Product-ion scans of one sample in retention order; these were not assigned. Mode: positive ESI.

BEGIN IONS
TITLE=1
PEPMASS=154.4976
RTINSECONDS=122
97.002 108
99.030 82
104.001 117
113.006 72
115.977 100
117.937 89
124.977 72
129.078 76
133.983 561
134.059 72
135.945 82
139.141 82
142.990 999
151.999 104
END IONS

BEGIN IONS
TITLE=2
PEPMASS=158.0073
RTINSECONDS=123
79.006 44
97.005 46
104.003 75
113.972 60
115.975 55
124.979 122
125.008 53
133.985 421
134.947 39
134.982 44
142.989 999
143.988 65
151.996 52
152.954 40
END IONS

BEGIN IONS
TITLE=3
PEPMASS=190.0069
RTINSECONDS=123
74.987 92
84.966 999
86.976 69
90.954 82
102.976 332
103.061 79
116.935 82
119.077 74
120.081 66
120.952 66
134.951 72
147.001 74
158.984 105
163.978 77
END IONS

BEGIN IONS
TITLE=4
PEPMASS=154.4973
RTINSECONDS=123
95.001 93
99.065 60
104.002 428
104.996 62
108.009 51
115.973 106
124.972 53
124.987 60
133.985 473
134.946 53
135.003 55
135.018 60
136.002 55
142.990 999
END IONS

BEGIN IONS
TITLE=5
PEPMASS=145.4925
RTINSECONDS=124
84.967 105
86.104 52
86.961 45
97.001 56
104.002 88
105.004 52
106.970 67
124.956 30
124.981 75
133.985 340
134.946 64
134.985 44
142.990 999
143.991 49
END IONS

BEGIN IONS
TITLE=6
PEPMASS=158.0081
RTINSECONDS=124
79.003 66
85.991 39
94.999 39
104.002 131
115.016 31
115.974 52
124.980 69
133.986 456
142.990 999
143.987 44
END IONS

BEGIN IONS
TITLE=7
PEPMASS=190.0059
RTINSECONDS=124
84.967 999
85.969 89
88.959 53
98.001 58
102.974 291
134.946 73
146.987 64
151.056 55
152.957 178
158.986 120
170.969 264
172.955 55
174.096 58
186.941 98
END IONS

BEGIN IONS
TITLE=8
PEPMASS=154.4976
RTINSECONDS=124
91.012 74
97.000 98
104.002 170
113.012 90
115.928 68
133.986 521
134.949 150
135.006 135
137.041 129
137.968 68
139.134 70
142.988 999
151.984 72
152.956 207
END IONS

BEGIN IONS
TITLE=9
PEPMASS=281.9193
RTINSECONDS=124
86.972 71
152.966 80
168.925 102
185.932 82
202.954 76
203.946 74
227.880 69
245.901 177
255.892 106
263.908 999
264.910 119
265.907 76
270.907 89
281.918 236
END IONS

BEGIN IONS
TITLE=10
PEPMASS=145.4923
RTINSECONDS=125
84.967 158
94.999 42
97.002 34
97.966 34
104.003 144
106.968 46
124.979 69
133.961 33
133.986 507
134.947 41
134.982 34
142.967 45
142.989 999
143.989 47
END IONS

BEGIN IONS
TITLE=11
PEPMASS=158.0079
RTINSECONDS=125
97.003 93
104.003 160
106.970 42
107.000 65
113.008 30
115.974 55
124.980 153
125.008 76
133.985 647
134.945 48
142.990 999
143.989 135
152.957 44
END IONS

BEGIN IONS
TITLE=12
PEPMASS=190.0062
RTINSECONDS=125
84.967 999
85.970 68
92.956 63
102.976 121
112.033 68
116.938 73
116.962 73
120.988 123
124.995 70
134.946 85
138.996 87
140.975 65
152.954 68
171.977 87
END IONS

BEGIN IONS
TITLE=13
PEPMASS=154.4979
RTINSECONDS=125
79.003 234
95.001 184
97.016 146
99.014 99
104.003 935
108.982 111
115.974 99
124.983 111
133.984 984
134.067 117
142.956 105
142.989 999
146.997 108
152.956 99
END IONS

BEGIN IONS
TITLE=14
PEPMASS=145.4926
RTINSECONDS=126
84.967 113
97.002 59
104.002 48
106.969 56
107.004 32
115.974 75
124.981 206
133.985 478
134.148 32
134.948 45
134.984 47
138.997 32
142.990 999
143.986 53
END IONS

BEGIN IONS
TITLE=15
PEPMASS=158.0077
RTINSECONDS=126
78.992 53
79.004 34
90.954 39
97.013 104
104.002 61
106.968 49
115.974 65
124.979 192
133.984 526
134.988 89
142.989 999
143.986 61
152.960 89
152.990 37
END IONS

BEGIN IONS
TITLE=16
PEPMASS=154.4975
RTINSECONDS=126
82.024 76
97.013 112
104.001 410
124.977 125
125.998 139
127.973 78
128.994 78
133.982 479
134.946 146
135.005 76
135.948 85
137.037 85
142.990 999
151.998 83
END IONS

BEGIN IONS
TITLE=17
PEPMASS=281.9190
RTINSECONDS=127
81.077 97
90.956 91
98.103 94
107.093 141
117.976 97
169.935 86
203.929 91
227.884 123
237.879 243
239.934 91
250.952 91
263.907 999
264.909 287
281.916 151
END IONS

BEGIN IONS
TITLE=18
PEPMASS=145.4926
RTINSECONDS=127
84.965 119
94.998 32
97.003 66
104.001 93
104.942 32
107.954 32
124.978 39
133.985 491
142.990 999
143.989 87
END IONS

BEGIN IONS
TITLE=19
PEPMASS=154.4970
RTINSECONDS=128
78.994 87
90.953 266
95.016 102
97.015 93
98.020 102
103.039 93
104.001 297
105.010 96
108.952 124
124.980 207
127.082 105
128.992 148
133.988 451
142.988 999
END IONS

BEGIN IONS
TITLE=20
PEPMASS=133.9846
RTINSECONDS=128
78.991 106
89.001 61
94.996 96
97.009 153
104.000 236
107.055 67
115.013 94
115.950 63
115.977 193
116.937 151
124.978 155
125.934 63
125.972 77
133.985 999
END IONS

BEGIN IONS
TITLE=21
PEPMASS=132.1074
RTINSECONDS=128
76.985 67
79.002 51
84.967 999
86.101 130
88.959 51
93.028 56
94.995 56
97.966 62
102.974 105
104.003 376
115.954 69
120.985 105
123.014 54
124.978 127
END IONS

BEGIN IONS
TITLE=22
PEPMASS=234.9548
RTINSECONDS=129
98.065 69
135.009 117
161.968 87
168.930 75
169.936 176
175.104 71
178.924 77
193.966 109
198.932 135
200.928 81
203.941 145
204.957 83
216.943 125
234.956 999
END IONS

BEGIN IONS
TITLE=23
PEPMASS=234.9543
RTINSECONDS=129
76.962 69
114.996 69
149.018 95
152.960 113
166.964 63
186.938 61
186.959 73
188.977 74
198.930 142
201.923 154
204.946 100
216.943 242
216.977 66
234.956 999
END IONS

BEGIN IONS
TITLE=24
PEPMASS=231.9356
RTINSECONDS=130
78.047 597
112.850 611
113.971 775
137.014 581
168.926 999
168.977 701
170.966 835
194.953 775
195.916 760
201.928 745
205.946 760
212.920 611
212.966 805
213.927 835
END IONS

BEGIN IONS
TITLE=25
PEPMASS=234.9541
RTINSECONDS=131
136.074 68
167.923 73
185.083 57
194.955 64
195.916 52
198.935 118
201.087 56
201.930 57
201.963 57
203.945 90
216.947 80
217.951 64
219.935 64
234.954 999
END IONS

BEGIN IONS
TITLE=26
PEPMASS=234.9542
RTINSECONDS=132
136.938 66
152.957 66
158.993 130
163.011 74
168.931 70
186.943 106
196.924 122
198.933 114
199.043 66
203.943 108
216.941 140
218.934 86
224.059 74
234.954 999
END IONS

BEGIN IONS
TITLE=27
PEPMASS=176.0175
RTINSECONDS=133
84.967 999
88.962 106
90.953 170
97.012 293
102.979 125
109.038 118
125.010 179
135.003 196
138.958 359
142.991 151
152.954 109
156.973 302
170.965 213
172.969 217
END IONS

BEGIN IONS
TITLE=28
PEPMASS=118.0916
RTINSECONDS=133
85.028 51
93.026 97
94.999 360
97.002 445
104.003 999
112.998 64
118.092 348
END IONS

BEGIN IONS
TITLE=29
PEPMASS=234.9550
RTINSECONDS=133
79.063 59
84.966 83
98.993 73
129.117 67
137.022 85
156.976 42
168.927 57
174.988 45
176.962 44
186.941 89
198.937 136
204.950 71
216.942 136
234.957 999
END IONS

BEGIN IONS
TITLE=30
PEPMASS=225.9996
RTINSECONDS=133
84.965 495
97.973 145
121.962 153
136.962 411
138.969 375
140.988 165
154.949 218
155.965 161
156.979 238
174.988 999
184.973 947
190.968 157
206.987 161
212.941 141
END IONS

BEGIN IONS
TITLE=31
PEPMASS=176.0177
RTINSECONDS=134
79.004 766
84.968 598
97.013 956
99.000 372
106.996 496
110.915 328
113.013 321
125.005 999
131.008 350
134.999 350
135.949 328
138.956 540
156.974 627
158.973 496
END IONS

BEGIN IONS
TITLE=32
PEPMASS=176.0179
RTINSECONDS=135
79.006 301
84.966 815
86.067 281
87.966 311
94.131 281
95.018 999
97.018 514
105.025 339
123.051 301
125.007 863
131.105 291
133.986 301
150.976 311
156.969 805
END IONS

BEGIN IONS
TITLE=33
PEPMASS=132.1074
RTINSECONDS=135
75.016 114
84.967 999
86.103 246
92.994 125
93.025 102
94.994 129
95.054 121
102.977 170
103.995 102
107.001 114
113.041 132
117.074 102
118.057 121
121.041 136
END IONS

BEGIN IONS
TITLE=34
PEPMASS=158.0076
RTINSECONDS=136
79.005 459
87.028 103
97.011 761
97.958 100
100.947 112
106.969 173
106.998 151
115.020 170
116.979 154
124.895 138
125.007 292
133.986 594
134.021 161
142.989 999
END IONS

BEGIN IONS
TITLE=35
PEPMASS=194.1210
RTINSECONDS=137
91.051 51
91.064 74
95.058 53
104.043 51
107.056 984
120.086 55
135.049 999
136.051 198
150.007 62
165.934 66
177.056 58
177.120 53
184.972 66
194.121 337
END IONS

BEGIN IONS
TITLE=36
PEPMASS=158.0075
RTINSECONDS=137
79.005 426
84.020 147
88.999 211
90.953 290
94.998 155
97.014 999
107.001 151
107.057 191
124.980 159
125.010 525
133.988 454
134.993 155
142.990 859
151.988 151
END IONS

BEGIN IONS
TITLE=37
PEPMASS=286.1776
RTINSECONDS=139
84.050 413
84.088 999
86.103 562
86.997 111
91.060 117
95.067 125
96.091 114
103.063 228
110.078 318
116.078 138
126.063 119
129.112 212
136.081 154
191.101 130
END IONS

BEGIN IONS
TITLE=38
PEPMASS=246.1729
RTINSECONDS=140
81.049 44
84.052 55
84.089 297
85.035 999
86.104 44
103.060 34
110.076 70
120.085 87
129.075 32
137.060 41
142.068 33
188.074 31
229.075 34
246.171 162
END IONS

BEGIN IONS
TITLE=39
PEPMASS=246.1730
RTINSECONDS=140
84.052 34
84.088 233
85.036 999
86.039 92
86.105 72
110.078 40
120.090 51
129.108 57
136.081 33
175.124 33
187.098 65
229.133 31
246.174 131
END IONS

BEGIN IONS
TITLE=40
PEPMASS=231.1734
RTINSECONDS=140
74.937 176
76.031 123
82.060 145
84.052 224
84.088 618
84.967 217
85.035 473
86.104 999
103.064 145
110.078 167
120.088 217
129.107 126
144.108 126
152.959 129
END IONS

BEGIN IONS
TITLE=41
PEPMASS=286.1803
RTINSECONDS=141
84.051 246
84.088 999
86.103 734
87.063 130
93.051 161
94.072 130
95.058 130
103.059 142
110.076 315
120.087 279
129.108 431
155.087 133
214.143 130
229.154 130
END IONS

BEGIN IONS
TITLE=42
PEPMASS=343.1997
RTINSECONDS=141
82.075 93
83.069 97
84.052 561
84.087 999
85.047 99
86.104 531
95.064 83
98.030 128
102.063 115
110.077 596
111.080 122
120.086 115
129.110 285
169.105 76
END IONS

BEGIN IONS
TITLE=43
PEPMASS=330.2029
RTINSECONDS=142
84.052 335
84.088 999
85.091 95
86.103 410
87.062 82
91.062 108
93.075 64
103.060 71
110.078 269
120.087 197
129.108 270
143.124 65
167.086 75
301.196 59
END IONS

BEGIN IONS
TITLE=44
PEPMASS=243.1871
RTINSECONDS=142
81.076 109
84.087 268
85.035 999
86.105 69
95.092 46
102.097 156
110.078 66
111.075 42
120.089 61
123.121 51
129.105 80
144.112 51
223.159 42
243.188 47
END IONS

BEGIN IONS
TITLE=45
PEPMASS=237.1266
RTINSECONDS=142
81.076 79
82.072 92
84.088 466
86.089 107
93.076 175
103.060 109
111.094 90
120.086 999
123.124 87
129.107 205
149.067 87
192.062 87
203.940 81
204.942 90
END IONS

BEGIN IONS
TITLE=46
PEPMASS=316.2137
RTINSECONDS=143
81.077 376
84.052 129
84.088 968
86.103 183
93.051 119
102.097 999
103.101 104
110.078 303
111.079 142
120.086 211
123.123 226
128.114 120
129.107 105
316.212 390
END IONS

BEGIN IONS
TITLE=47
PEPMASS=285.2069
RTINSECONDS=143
80.058 111
83.067 211
84.051 304
84.088 763
86.104 671
88.047 133
95.066 133
103.061 137
107.066 111
110.077 999
129.105 140
130.091 306
229.158 156
244.169 211
END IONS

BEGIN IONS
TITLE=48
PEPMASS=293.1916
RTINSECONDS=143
79.062 172
82.076 169
84.051 807
84.087 999
86.102 261
91.060 311
93.077 199
102.064 192
103.059 334
110.077 433
120.087 804
123.123 248
136.079 645
145.055 463
END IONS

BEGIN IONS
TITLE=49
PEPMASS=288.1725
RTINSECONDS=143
82.073 113
84.050 110
84.087 999
86.103 628
88.045 129
95.066 127
110.076 361
112.092 170
120.085 279
128.078 104
129.108 193
252.099 200
263.913 124
286.161 198
END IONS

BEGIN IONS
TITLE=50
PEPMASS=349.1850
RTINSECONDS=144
84.051 207
84.088 435
86.103 421
91.062 181
93.051 94
98.065 72
110.077 136
116.074 82
120.086 316
127.092 98
129.109 207
136.078 76
346.672 68
349.184 999
END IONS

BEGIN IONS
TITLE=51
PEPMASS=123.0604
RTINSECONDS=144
78.041 210
79.062 52
80.056 673
80.991 102
88.032 63
95.092 58
96.051 63
99.007 75
99.953 99
101.000 94
115.950 72
117.017 55
123.061 999
END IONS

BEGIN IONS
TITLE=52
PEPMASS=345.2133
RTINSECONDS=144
84.050 209
84.088 972
86.103 999
88.049 236
93.053 125
95.068 130
102.062 128
103.059 152
110.077 240
116.074 150
120.085 533
129.108 300
187.108 101
200.145 101
END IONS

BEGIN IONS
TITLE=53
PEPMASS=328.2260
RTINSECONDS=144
84.051 483
84.088 847
85.034 179
86.104 999
91.060 406
110.078 561
120.087 799
123.123 230
129.108 468
136.080 390
197.128 203
215.143 302
229.161 676
230.158 192
END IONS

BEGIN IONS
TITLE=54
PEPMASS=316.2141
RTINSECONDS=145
81.077 435
84.052 76
84.088 423
85.090 49
86.105 126
87.051 72
95.092 92
102.097 999
110.079 77
115.046 80
120.089 59
123.124 140
128.113 74
316.218 276
END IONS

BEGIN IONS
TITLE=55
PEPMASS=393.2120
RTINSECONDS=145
84.051 119
84.088 462
86.103 225
88.047 43
91.059 33
110.078 186
116.075 46
120.086 122
121.089 51
129.108 159
136.081 45
147.118 33
156.107 28
393.212 999
END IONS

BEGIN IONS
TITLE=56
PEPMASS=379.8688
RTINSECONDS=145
83.068 92
84.052 325
84.088 999
85.092 139
86.103 312
91.063 98
103.061 156
104.060 149
110.079 228
116.078 84
120.086 770
121.090 92
129.108 317
159.093 89
END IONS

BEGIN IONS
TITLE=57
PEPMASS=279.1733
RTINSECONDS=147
77.045 59
83.056 60
84.088 87
86.104 999
88.029 93
103.061 190
105.053 47
120.086 693
132.113 60
169.939 53
188.065 54
213.924 59
215.030 47
279.171 48
END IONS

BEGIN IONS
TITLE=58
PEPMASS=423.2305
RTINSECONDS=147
84.050 212
84.088 999
86.102 761
91.060 93
110.077 716
120.088 415
129.107 219
141.106 94
146.065 86
185.099 87
201.128 110
213.088 97
251.152 108
397.255 105
END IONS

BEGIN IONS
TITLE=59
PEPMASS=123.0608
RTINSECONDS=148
78.039 71
80.056 999
81.064 98
85.970 68
92.066 74
93.076 71
96.053 319
99.955 68
105.072 63
106.034 79
111.059 63
115.974 87
119.966 57
123.060 652
END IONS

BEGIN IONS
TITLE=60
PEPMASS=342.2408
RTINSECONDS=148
84.087 338
86.103 556
122.064 302
131.100 141
164.075 395
165.075 214
167.160 153
175.130 145
229.158 999
243.178 177
281.094 157
340.104 177
340.184 201
342.240 455
END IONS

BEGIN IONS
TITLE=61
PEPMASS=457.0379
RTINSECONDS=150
84.051 88
84.087 225
86.103 425
86.997 110
129.107 104
177.015 485
193.976 175
194.982 76
235.002 999
236.008 209
281.006 824
282.011 101
283.004 129
457.036 127
END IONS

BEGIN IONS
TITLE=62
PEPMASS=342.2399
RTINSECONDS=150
83.068 185
84.087 565
85.025 149
86.104 999
105.051 190
110.079 203
141.030 208
164.076 312
190.966 190
203.069 172
208.082 199
214.963 221
223.029 190
229.158 330
END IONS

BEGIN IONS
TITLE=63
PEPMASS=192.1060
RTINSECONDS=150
91.061 164
106.071 100
107.054 49
107.078 175
108.086 318
118.069 89
128.056 80
134.065 318
146.066 135
149.087 161
150.095 345
174.094 59
181.073 65
192.106 999
END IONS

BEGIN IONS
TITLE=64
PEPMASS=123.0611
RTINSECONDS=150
76.987 53
78.043 81
80.057 505
81.050 72
84.969 86
97.069 39
105.074 65
106.073 46
116.130 53
116.972 32
117.010 63
121.027 79
123.061 999
END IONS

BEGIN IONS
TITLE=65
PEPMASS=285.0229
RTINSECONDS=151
80.057 85
81.076 40
84.089 62
92.057 999
93.059 33
95.087 41
105.047 33
108.050 742
110.067 157
120.061 73
130.024 67
156.016 343
157.016 35
234.955 33
END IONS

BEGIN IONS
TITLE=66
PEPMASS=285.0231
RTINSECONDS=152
80.057 143
92.056 999
93.059 47
108.051 705
110.066 162
120.062 55
130.022 88
156.017 281
157.019 39
285.022 88
END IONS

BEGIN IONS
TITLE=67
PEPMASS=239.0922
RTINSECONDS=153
77.013 122
103.060 300
120.087 999
121.088 268
123.091 122
130.063 114
135.124 146
173.880 106
184.008 142
192.104 110
203.023 110
206.088 130
210.147 118
239.094 231
END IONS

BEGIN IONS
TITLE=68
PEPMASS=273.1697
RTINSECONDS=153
81.078 172
84.968 143
91.060 164
102.061 111
107.085 111
119.007 139
122.084 123
162.038 131
171.086 143
206.046 123
217.079 123
234.954 332
252.962 156
273.171 999
END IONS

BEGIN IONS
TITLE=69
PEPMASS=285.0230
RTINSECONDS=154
80.057 74
85.035 32
92.056 999
93.059 38
108.050 800
110.065 157
111.070 30
130.021 72
156.016 243
236.994 36
285.025 41
END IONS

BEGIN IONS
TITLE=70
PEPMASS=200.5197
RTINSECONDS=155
79.003 576
84.063 353
88.080 400
92.990 364
146.987 400
153.962 447
163.996 846
165.093 376
173.003 940
176.989 694
177.015 999
177.995 517
187.003 823
194.995 964
END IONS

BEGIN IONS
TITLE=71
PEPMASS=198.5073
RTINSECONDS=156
95.000 158
97.016 273
125.010 154
134.945 154
151.015 158
155.044 189
164.000 282
173.004 884
174.986 999
176.992 269
181.996 185
187.001 185
192.991 194
193.971 233
END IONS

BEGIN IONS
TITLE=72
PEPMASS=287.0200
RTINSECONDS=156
80.056 73
85.035 36
91.063 51
92.056 999
93.058 136
93.076 35
94.067 36
107.089 34
108.050 729
110.066 228
130.022 36
156.017 319
239.006 79
285.026 53
END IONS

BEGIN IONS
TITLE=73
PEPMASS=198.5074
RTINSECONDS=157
79.063 384
91.060 604
95.014 406
95.091 560
125.009 461
128.931 417
156.974 395
164.024 626
172.996 670
174.984 999
177.998 417
187.002 527
193.976 472
194.999 790
END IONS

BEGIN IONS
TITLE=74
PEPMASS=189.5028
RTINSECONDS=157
77.013 254
108.083 209
110.064 318
137.026 381
148.975 263
148.995 363
162.058 227
162.980 245
163.994 254
164.992 272
173.001 999
174.028 209
175.034 245
177.996 736
END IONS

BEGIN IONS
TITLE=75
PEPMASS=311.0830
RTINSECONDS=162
80.057 132
92.056 925
93.062 77
108.050 890
110.066 172
125.063 58
141.059 118
154.066 259
156.016 277
156.081 999
173.063 137
218.027 118
245.105 127
311.083 596
END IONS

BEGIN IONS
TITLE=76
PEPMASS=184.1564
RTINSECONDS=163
85.072 387
86.076 163
99.112 79
102.099 192
114.096 109
115.966 76
117.984 99
127.107 86
154.115 111
154.970 79
156.144 999
163.971 81
176.982 76
177.984 74
END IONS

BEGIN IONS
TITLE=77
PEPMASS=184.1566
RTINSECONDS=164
85.003 140
85.071 609
93.076 131
95.024 158
107.013 123
110.076 158
136.958 145
138.960 131
143.988 136
146.952 136
156.144 999
161.970 145
174.974 140
184.154 149
END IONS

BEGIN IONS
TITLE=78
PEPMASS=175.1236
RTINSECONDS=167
74.987 112
84.015 90
86.009 244
95.018 999
104.020 103
114.034 125
118.032 122
118.931 103
151.078 209
151.963 103
154.937 112
163.979 106
167.010 93
168.985 109
END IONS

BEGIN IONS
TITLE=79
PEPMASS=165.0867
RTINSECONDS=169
81.075 85
84.967 999
89.029 73
103.061 68
105.081 62
118.972 53
120.086 59
123.077 82
125.986 91
147.055 94
147.089 71
148.080 76
152.077 109
END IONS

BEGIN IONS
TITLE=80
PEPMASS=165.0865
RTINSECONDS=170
84.966 999
87.000 85
102.978 207
103.056 75
105.077 71
106.969 54
116.008 47
116.975 64
120.044 78
128.009 68
131.053 105
139.015 102
142.987 105
152.966 85
END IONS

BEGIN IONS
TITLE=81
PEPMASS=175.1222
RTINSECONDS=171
79.028 191
84.967 162
86.012 373
91.031 88
95.016 999
97.019 88
102.976 97
114.994 120
116.977 178
117.084 91
120.045 107
122.022 78
133.068 88
139.010 81
END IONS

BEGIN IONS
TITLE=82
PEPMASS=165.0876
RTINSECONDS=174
84.052 167
84.967 999
91.058 185
96.016 145
97.000 176
98.988 172
102.021 132
102.976 330
112.018 141
116.976 158
120.984 128
125.979 163
142.989 180
159.018 251
END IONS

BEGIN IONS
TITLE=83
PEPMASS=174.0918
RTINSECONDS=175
77.005 148
79.025 148
86.010 222
95.016 999
97.012 160
102.021 140
115.008 136
122.024 333
132.013 152
133.985 148
140.984 144
142.072 345
142.989 164
150.017 164
END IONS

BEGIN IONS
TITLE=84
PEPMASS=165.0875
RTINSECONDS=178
84.966 999
95.014 189
100.014 89
100.980 74
102.021 79
102.978 152
104.023 147
108.037 74
112.044 87
120.085 89
121.019 126
121.045 82
142.990 82
151.076 97
END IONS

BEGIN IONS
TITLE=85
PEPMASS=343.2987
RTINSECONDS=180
75.033 125
79.028 115
81.078 244
83.097 147
85.035 183
109.105 204
141.073 143
155.022 143
171.017 190
240.235 999
241.239 211
248.883 140
252.045 140
316.155 118
END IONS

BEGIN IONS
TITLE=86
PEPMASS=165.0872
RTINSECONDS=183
75.011 94
84.967 999
95.016 226
97.963 106
102.024 275
102.978 246
114.048 86
124.983 94
130.054 123
138.994 89
142.072 97
142.997 180
150.982 115
151.079 172
END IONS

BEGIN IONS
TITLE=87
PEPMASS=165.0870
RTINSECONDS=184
74.945 62
77.009 60
84.966 999
86.012 185
95.021 164
102.027 84
102.952 69
120.086 95
120.987 99
125.991 82
133.986 69
139.001 71
142.990 77
151.074 205
END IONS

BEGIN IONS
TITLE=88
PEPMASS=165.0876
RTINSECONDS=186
84.967 999
85.864 65
86.012 179
93.018 69
95.015 526
95.055 61
102.976 172
114.036 74
120.085 63
120.990 72
130.050 67
134.982 69
142.015 63
159.020 80
END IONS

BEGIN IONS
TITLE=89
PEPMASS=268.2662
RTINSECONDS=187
79.061 190
80.059 261
81.063 84
81.077 114
82.073 293
93.075 170
95.091 86
156.994 82
210.919 97
229.003 110
238.255 177
250.259 127
251.258 82
268.268 999
END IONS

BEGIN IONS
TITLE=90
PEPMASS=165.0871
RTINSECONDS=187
74.984 61
84.966 999
86.010 98
92.025 59
95.016 351
102.977 110
103.015 77
105.028 77
112.046 73
114.083 77
120.039 59
120.087 112
138.998 65
152.996 61
END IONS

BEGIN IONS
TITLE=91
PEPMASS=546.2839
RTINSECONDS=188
81.075 398
88.046 233
91.060 305
93.077 299
98.991 999
104.113 181
105.075 267
117.075 208
119.093 160
129.074 151
133.108 181
145.105 172
361.275 311
546.287 172
END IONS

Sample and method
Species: Mus musculus
Instrument: impact
Study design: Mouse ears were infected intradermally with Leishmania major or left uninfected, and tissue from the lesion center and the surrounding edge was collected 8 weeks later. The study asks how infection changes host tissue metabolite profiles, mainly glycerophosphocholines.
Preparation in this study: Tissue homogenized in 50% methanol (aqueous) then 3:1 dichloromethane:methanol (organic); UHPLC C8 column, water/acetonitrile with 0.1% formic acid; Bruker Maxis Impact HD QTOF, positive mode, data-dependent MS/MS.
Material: ear tissue, lesion-adjacent edge or matched edge
Time: 8 weeks post-infection
Treatment: Leishmania major infection
Extract: aqueous (50% methanol)
Dataset: Leishmania major ear infection Apr 2017
Accession: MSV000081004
